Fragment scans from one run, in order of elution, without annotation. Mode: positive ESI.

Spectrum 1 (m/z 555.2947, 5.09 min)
Product m/z	height
337.102	100
495.215	78
265.169	38
133.102	35
553.383	35
117.069	33
145.100	32
505.345	32
496.228	31
227.166	28
380.670	26
521.339	26
444.238	25
553.280	25
144.092	24
151.070	24
151.109	24
183.111	24
254.157	23
333.141	23
518.311	23
133.084	22
141.117	22
167.102	22
191.104	22
114.131	21
123.080	21
135.077	21
153.093	21
165.129	21
215.141	21
256.133	21
283.205	21
384.185	21
519.331	21
149.097	20

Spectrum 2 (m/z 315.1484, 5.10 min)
Product m/z	height
149.059	100
105.033	23
151.068	10
159.079	9
279.201	9
177.134	8
245.032	8
150.062	8
134.992	8
159.968	8
181.067	8
109.063	7
111.082	7
245.091	7
250.119	7
279.229	7
110.032	7
212.012	7
233.123	7
288.112	7
313.150	7
105.069	7
156.104	7
296.228	7
100.961	6
171.105	6
275.169	6
107.093	6
125.061	6
159.062	6
259.201	6
207.079	6
277.214	6
297.217	6
313.184	6
99.076	5

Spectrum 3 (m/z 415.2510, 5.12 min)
Product m/z	height
119.086	100
135.081	12
133.066	12
355.219	5
127.039	5
153.093	5
268.120	5
295.193	5
298.147	5
132.069	4
157.092	4
163.071	4
362.666	4
389.154	4
307.172	4
330.168	4
361.221	4
377.233	4
183.138	4
225.142	4
284.170	4
341.199	4
120.090	4
186.094	4
284.214	4
301.155	4
373.162	4
282.136	4
316.681	4
107.085	4
160.074	4
175.864	4
254.176	4
283.169	4
338.051	4
105.029	3

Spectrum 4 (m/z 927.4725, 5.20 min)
Product m/z	height
924.002	100
511.339	80
924.026	71
923.017	64
925.352	42
339.940	40
247.150	34
507.258	34
808.338	33
749.314	32
259.148	31
512.344	31
169.950	30
305.184	30
923.434	30
787.356	29
517.286	27
202.136	26
289.158	26
649.363	26
111.086	25
169.103	25
205.106	25
318.197	25
154.071	24
366.158	24
377.700	24
516.154	24
601.342	24
91.055	23
159.112	23
189.129	23
206.130	23
209.135	23
311.097	23
581.285	23

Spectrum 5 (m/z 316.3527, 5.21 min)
Product m/z	height
149.059	100
105.032	45
150.061	18
156.109	13
203.024	11
279.236	11
106.086	10
308.166	9
296.149	9
247.110	9
257.190	9
261.118	8
159.077	8
188.153	8
133.102	7
137.098	7
149.092	7
181.040	7
195.166	7
243.137	7
310.183	7
152.061	7
196.143	7
148.980	6
159.107	6
243.215	6
265.030	6
277.185	6
279.191	6
297.170	6

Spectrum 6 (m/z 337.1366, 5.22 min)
Product m/z	height
335.218	100
259.172	10
260.142	7
317.207	7
235.000	6
163.113	6
275.252	6
167.116	5
195.104	5
220.140	5
318.226	5
139.053	5
265.979	5
106.066	5
212.206	5
276.156	5
297.975	5
237.111	5
266.135	5
319.266	5
129.073	5
130.075	5
187.025	5
203.146	5
291.032	5
133.097	4
277.218	4
294.205	4
312.165	4
317.169	4
109.069	4
153.094	4
177.129	4
211.095	4
225.152	4
235.155	4

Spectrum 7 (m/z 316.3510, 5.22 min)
Product m/z	height
149.059	100
105.034	29
150.062	18
281.208	8
186.094	6
211.110	6
163.082	5
277.092	5
153.135	5
257.158	5
131.050	5
269.062	5
116.960	5
122.073	5
177.089	5
257.222	5
141.959	5
251.237	5
95.048	4
158.961	4
247.091	4
123.114	4
130.016	4
189.109	4
225.091	4
244.214	4
256.171	4
261.118	4
273.263	4
279.238	4
135.118	3
164.073	3
280.240	3

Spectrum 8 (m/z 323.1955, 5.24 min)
Product m/z	height
321.108	100
321.205	49
160.994	7
259.169	7
119.086	6
185.094	6
176.084	6
303.236	6
307.187	6
243.101	5
303.201	5
253.074	5
123.081	4
191.052	4
175.073	4
177.083	4
133.066	4
145.066	4
181.121	4
105.071	4
165.090	4
271.176	4
277.092	4
287.245	4
106.071	3
159.077	3
161.064	3
191.110	3
235.064	3
293.173	3
303.136	3
305.166	3
321.167	3
107.050	3
108.055	3
120.062	3

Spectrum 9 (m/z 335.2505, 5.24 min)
Product m/z	height
150.061	100
149.062	76
105.034	70
333.206	63
183.077	37
215.077	37
257.095	37
183.109	36
188.947	34
195.047	34
213.099	34
260.132	34
315.221	34
141.098	33
231.823	33
240.121	31
257.184	31
106.037	30
280.231	30
300.207	30
316.196	30
124.122	29
129.019	29
151.060	29
303.195	29
217.974	27
221.114	27
269.010	27
313.110	27

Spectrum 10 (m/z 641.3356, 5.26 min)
Product m/z	height
499.127	100
639.396	100
171.121	93
295.225	93
466.736	93
637.536	93
266.151	89
497.307	89
187.151	86
199.149	86
239.075	86
345.217	86
432.723	86
504.289	86
510.209	86
121.097	82
125.092	82
134.102	82
145.061	82
147.101	82
149.095	82
259.082	82
325.234	82
119.084	79
130.075	79
143.087	79
373.043	79
391.106	79
616.012	79
619.571	79
623.358	79
639.337	79
170.113	75
209.075	75
297.207	75
479.141	75

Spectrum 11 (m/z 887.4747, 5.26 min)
Product m/z	height
884.452	100
885.460	84
473.273	74
133.063	64
867.413	62
213.122	60
385.230	60
114.063	52
671.421	52
305.178	50
331.065	47
173.083	45
207.139	45
375.106	45
269.150	43
306.141	43
533.141	43
127.070	41
167.105	41
272.163	41
417.245	41
558.207	41
655.381	41
827.776	41
843.356	41
883.404	41
92.062	40
123.050	40
143.113	40
149.095	40
217.103	40
237.163	40
239.115	40
325.133	40
529.283	40
546.232	40

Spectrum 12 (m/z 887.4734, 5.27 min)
Product m/z	height
883.430	100
884.435	52
455.183	49
173.077	47
342.184	34
885.429	34
105.037	33
719.000	33
866.420	33
885.480	31
253.109	30
502.504	29
573.845	28
573.098	27
119.086	26
127.077	26
157.102	26
207.978	26
225.118	26
475.171	26
480.047	26
526.217	26
600.375	26
93.072	24
155.070	24
294.096	24
368.223	24
501.337	24
541.210	24
883.510	24
347.160	23
558.742	23
726.730	23
792.268	23
175.071	22
319.092	22

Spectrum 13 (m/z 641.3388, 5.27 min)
Product m/z	height
105.072	100
143.084	98
145.101	91
130.073	85
157.103	83
115.053	76
129.070	70
293.217	70
404.074	67
272.117	63
149.061	61
581.261	61
638.390	61
639.354	61
209.040	57
274.095	57
336.689	57
442.668	57
190.116	54
197.132	54
219.094	54
277.185	54
177.110	52
254.119	52
412.689	52
545.126	52
131.089	50
139.114	50
155.100	50
199.146	50
397.157	50
144.085	48
227.124	48
259.168	48
415.209	48
433.707	48

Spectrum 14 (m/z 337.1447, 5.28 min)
Product m/z	height
335.220	100
195.100	15
107.087	10
216.117	10
149.133	9
150.063	9
171.105	9
317.191	9
161.992	8
335.147	8
265.107	8
292.111	8
334.201	8
125.092	8
258.186	8
181.046	7
252.202	7
117.001	7
221.117	7
320.211	7
117.066	7
218.791	7
222.091	7
222.141	7
255.046	7
255.122	7
263.078	7
264.205	7
294.140	7
312.193	7
328.184	7
311.063	6

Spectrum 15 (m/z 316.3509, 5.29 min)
Product m/z	height
149.059	100
105.033	31
150.063	14
155.102	9
301.225	8
106.085	8
106.037	7
157.082	6
314.174	5
95.087	5
201.136	5
218.115	5
107.082	5
180.100	5
148.812	4
178.062	4
210.757	4
203.109	4
273.186	4
93.070	4
253.068	4
254.862	4
279.233	4
281.141	4
291.106	4
173.056	4
200.080	4
211.992	4
156.109	4
251.231	4
310.179	4
107.041	4
137.095	4
149.136	4
151.064	4
158.110	4

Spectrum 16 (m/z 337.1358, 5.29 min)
Product m/z	height
335.219	100
307.907	17
317.205	17
130.087	15
105.069	15
171.135	14
295.250	14
148.074	14
135.080	13
169.075	13
221.031	13
276.226	13
299.216	13
113.096	12
253.008	12
263.198	12
275.205	12
187.053	12
221.114	12
294.243	12
296.050	12
317.245	11

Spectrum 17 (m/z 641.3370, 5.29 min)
Product m/z	height
117.067	100
105.069	92
129.072	82
128.060	76
199.141	69
243.116	61
172.144	57
311.122	57
135.117	55
200.156	55
120.049	53
338.786	53
337.104	51
341.173	51
362.072	51
548.264	51
143.081	49
149.052	49
163.082	49
232.125	49
472.168	49
562.306	49
93.976	47
148.123	47
300.286	47
307.043	47
430.211	47
585.208	47
93.066	45
214.911	45
345.151	45
434.034	45
478.715	45
540.701	45
606.385	45
627.402	45

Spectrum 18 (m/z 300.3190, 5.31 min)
Product m/z	height
282.279	100
283.283	30
252.273	12
264.267	10
253.272	7
284.283	7
288.162	4
212.081	4
281.210	4
163.074	4
258.242	4
121.097	4
145.101	3
211.207	3
265.263	3
189.163	3
257.247	3
182.101	3
270.162	3

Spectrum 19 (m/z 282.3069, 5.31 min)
Product m/z	height
111.118	100
264.266	68
166.053	65
205.132	57
260.145	57
164.073	55
202.105	55
268.042	55
277.009	52
97.026	50
121.093	50
145.017	50
239.121	50
254.259	50
255.052	50
110.070	48
149.136	48
152.110	48
248.136	48
252.268	33

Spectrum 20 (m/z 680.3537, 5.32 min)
Product m/z	height
365.136	100
337.105	42
366.138	24
338.112	19
678.313	13
335.218	8
677.818	6
211.092	6
677.391	5
365.195	5
365.223	5
367.142	5
245.155	5
337.200	5
113.096	4
671.292	4
546.162	4
209.118	4
145.068	4
281.131	4
339.097	4
410.224	4
121.106	4
471.335	4
505.309	4
598.661	4
646.337	4
677.291	4
111.084	3
213.009	3
301.124	3
319.195	3
393.150	3
424.215	3
493.298	3
518.316	3

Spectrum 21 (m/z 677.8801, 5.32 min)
Product m/z	height
365.138	100
337.103	48
366.142	18
338.107	9
332.314	6
433.204	6
155.071	6
437.206	6
438.199	6
365.199	5
364.205	5
657.433	4
675.382	4
207.082	4
335.217	4
363.200	4
661.401	4
308.085	4
360.191	4
574.245	4
172.098	4
251.087	4
382.122	4
499.327	4
583.723	4
149.061	3
153.098	3
187.004	3
215.083	3
562.179	3
675.821	3
248.145	3
397.189	3
547.236	3
568.002	3
617.350	3

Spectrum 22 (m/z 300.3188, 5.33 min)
Product m/z	height
282.278	100
283.283	28
252.268	19
257.249	15
239.204	11
253.276	8
269.098	8
214.081	7
137.098	7
153.130	7
260.257	7
284.273	7
221.129	7
250.179	7
275.202	6
211.206	6
141.072	6
119.084	6
135.008	6
169.020	6
179.092	6
258.247	6
264.268	6
109.110	5
141.091	5
211.063	5
233.075	5
247.238	5
251.842	5
263.235	5
281.215	5
281.247	5
117.068	5
204.182	5
215.179	5
223.040	5

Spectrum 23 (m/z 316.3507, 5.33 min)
Product m/z	height
149.059	100
105.033	24
150.063	10
122.103	6
106.032	6
177.092	4
207.174	4
106.054	4
123.121	4
106.088	4
105.067	3
246.226	3
271.285	3
149.122	3
197.149	3
265.243	3

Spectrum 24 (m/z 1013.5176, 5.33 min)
Product m/z	height
653.303	100
167.103	76
474.233	76
218.116	73
391.225	65
594.291	65
95.048	57
1009.505	55
147.115	51
157.069	51
182.109	51
209.127	51
220.116	51
533.254	51
711.110	51
93.068	49
119.085	49
131.084	49
143.106	49
192.099	49
207.115	49
253.150	49
715.358	49
826.489	49
137.059	47
144.095	47
194.098	47
205.100	47
243.128	47
334.191	47
447.282	47
654.293	47
782.760	47
110.072	45
117.069	45
147.081	45

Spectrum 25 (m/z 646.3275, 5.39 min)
Product m/z	height
337.105	100
149.059	59
315.122	21
105.034	10
150.063	5
316.128	4
332.150	3

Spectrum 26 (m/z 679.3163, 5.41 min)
Product m/z	height
365.136	100
337.104	51
366.139	17
338.107	8
367.141	5
339.103	4
261.156	4
398.248	3

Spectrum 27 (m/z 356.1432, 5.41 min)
Product m/z	height
149.059	100
105.033	17
331.054	6
197.007	6
339.268	5
297.116	5
195.984	5
212.038	5
150.065	4
263.207	4
218.165	4
314.135	4
235.037	4
239.090	4
319.227	4
337.244	4
223.180	4
267.235	4
354.249	3
163.079	3
187.131	3
199.100	3
249.039	3
320.194	3
353.083	3

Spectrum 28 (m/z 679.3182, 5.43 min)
Product m/z	height
365.135	100
337.104	61
366.139	26
338.110	9
367.139	6
460.784	6
677.382	6
339.107	5
277.135	5
441.184	5
553.318	5
420.305	5
163.079	4
367.180	4
105.067	4
133.081	4
201.128	4
363.269	4
457.270	4
677.431	4
123.041	4
153.081	4
223.022	4
275.179	4
366.021	4
427.136	4
544.360	4
643.345	4
665.370	4
119.925	4
215.182	4
263.198	4
337.191	4
352.153	4
355.099	4
368.739	4

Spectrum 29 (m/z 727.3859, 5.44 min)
Product m/z	height
155.084	100
337.110	85
647.323	80
143.085	71
427.204	69
117.069	67
667.286	67
225.162	64
725.296	62
105.069	60
433.281	60
129.068	58
285.182	56
367.189	56
141.069	53
277.218	53
106.080	49
189.095	49
329.139	49
156.088	47
233.035	47
286.177	47
333.199	47
434.068	47
381.133	45
388.174	45
588.831	45
119.088	44
157.096	44
320.140	44
381.237	44
385.204	44
437.193	44
486.262	44
567.347	44
91.059	42

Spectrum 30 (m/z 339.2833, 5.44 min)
Product m/z	height
337.105	100

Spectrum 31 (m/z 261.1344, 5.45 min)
Product m/z	height
171.100	100
125.097	91
225.187	65
244.177	56
208.182	55
259.280	53
133.097	45
204.190	45
107.078	44
91.054	42
143.103	42
151.104	42
185.157	42
158.909	40
187.036	40
201.162	40
209.155	40
243.237	38
155.107	36
165.132	36
221.103	36
105.031	35
105.067	35
111.111	35
226.187	35
247.100	35

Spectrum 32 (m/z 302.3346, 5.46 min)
Product m/z	height
284.293	100
285.298	37
266.283	24
254.285	20
267.193	14
267.291	13
240.268	13
183.102	12
109.101	12
95.085	11
269.213	11
286.298	11
155.144	10
110.100	9
133.104	9
292.115	9
156.141	9
185.132	9
268.185	9
128.090	8
190.103	8
209.112	8
259.069	8
264.263	8
265.015	8
284.136	8
119.086	8
147.081	8
249.253	8
285.136	8
111.115	8
238.995	8
275.087	8
97.103	7
142.137	7
169.041	7

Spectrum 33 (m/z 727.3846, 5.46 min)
Product m/z	height
225.163	100
129.068	78
434.070	64
367.191	58
667.309	51
493.188	47
646.314	44
651.879	44
406.223	40
262.965	37
332.187	36
377.159	36
384.204	36
107.085	34
187.072	34
197.016	34
313.212	34
131.082	33
142.076	33
144.089	33
175.073	33
199.785	33
277.052	33
320.219	33
345.206	33
402.728	33
443.204	33
487.214	33
624.301	33
105.068	32
223.147	32
101.061	30
117.068	30
125.099	30
133.105	30
182.107	30

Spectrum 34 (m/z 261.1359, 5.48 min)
Product m/z	height
243.212	100
259.278	85
151.109	67
203.089	62
127.880	59
105.039	56
244.205	56
259.111	56
135.119	54
125.054	51
154.981	51
159.114	49
203.186	49
205.163	49
238.881	49

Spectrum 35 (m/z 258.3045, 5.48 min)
Product m/z	height
163.077	100
185.148	38
128.063	35
195.967	35
207.104	35
107.087	34
125.056	34
222.794	32
183.098	30
196.009	30
240.229	28
241.241	28
109.102	27
129.059	27
235.131	27
92.054	26
117.088	24

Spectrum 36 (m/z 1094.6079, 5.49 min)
Product m/z	height
1017.418	100
105.070	94
979.420	88
193.099	83
799.354	74
181.104	71
417.243	66
157.099	63
739.330	63
220.115	62
477.267	58
117.070	55
229.099	52
277.162	52
200.117	49
1018.457	49
357.213	48
123.081	45
249.152	45
145.100	43
289.171	43
414.460	43
191.091	42
246.145	42
324.979	42
418.253	42
559.286	42
919.406	42
222.898	40
316.175	40
341.199	40
173.135	38
187.099	38
245.139	38
679.881	38
106.973	37

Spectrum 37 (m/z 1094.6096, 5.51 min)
Product m/z	height
417.239	100
239.145	86
219.118	78
195.118	68
739.313	68
155.086	62
957.427	58
168.089	54
859.372	54
157.099	52
209.132	51
777.373	51
251.147	49
359.203	49
799.389	49
274.179	46
1017.445	45
205.096	43
538.288	43
919.399	43
1017.482	43
357.222	42
1018.462	41
179.086	38
129.073	36
207.115	36
235.150	36
143.077	35
191.082	35
243.134	35
339.197	35
717.329	35
130.082	33
386.976	33
898.914	33
141.070	32

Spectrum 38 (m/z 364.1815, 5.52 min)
Product m/z	height
305.120	100
177.092	83
323.119	72
162.990	51
266.862	51
135.117	47
154.934	47
163.069	45
193.080	45
337.189	45
164.076	43
172.946	43
210.123	43
107.080	42
107.045	40
111.080	40
198.113	40
342.132	40
243.125	38
244.162	38
105.033	36
136.921	36
147.086	36
179.063	36
206.118	36
208.966	36
302.105	36
307.102	36
328.253	36
332.314	36
348.251	36
347.185	32
341.127	26

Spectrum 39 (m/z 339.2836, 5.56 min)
Product m/z	height
337.107	100
337.234	10
299.162	5
337.306	4
183.130	4
263.198	4
105.035	3
158.967	3
265.243	3
281.138	3
183.103	3
301.146	3
163.077	3
168.112	3
260.129	3

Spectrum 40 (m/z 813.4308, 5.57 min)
Product m/z	height
131.088	100
733.345	78
143.084	76
141.068	72
557.347	70
810.399	70
251.178	59
397.221	59
90.919	56
171.118	56
252.182	56
576.315	56
571.718	54
121.062	52
185.136	52
434.213	52
612.883	52
503.307	50
809.394	50
811.352	50
117.069	48
502.254	48
687.185	48
688.280	48
197.116	46
243.137	46
411.268	46
637.566	46
142.071	44
189.125	44
301.190	44
181.107	43
187.145	43
263.072	43
273.151	43
379.004	43

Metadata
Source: Homo sapiens
Instrument: maXis
Preparation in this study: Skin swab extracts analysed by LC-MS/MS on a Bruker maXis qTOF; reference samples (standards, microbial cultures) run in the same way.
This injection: material: skin swab
Title: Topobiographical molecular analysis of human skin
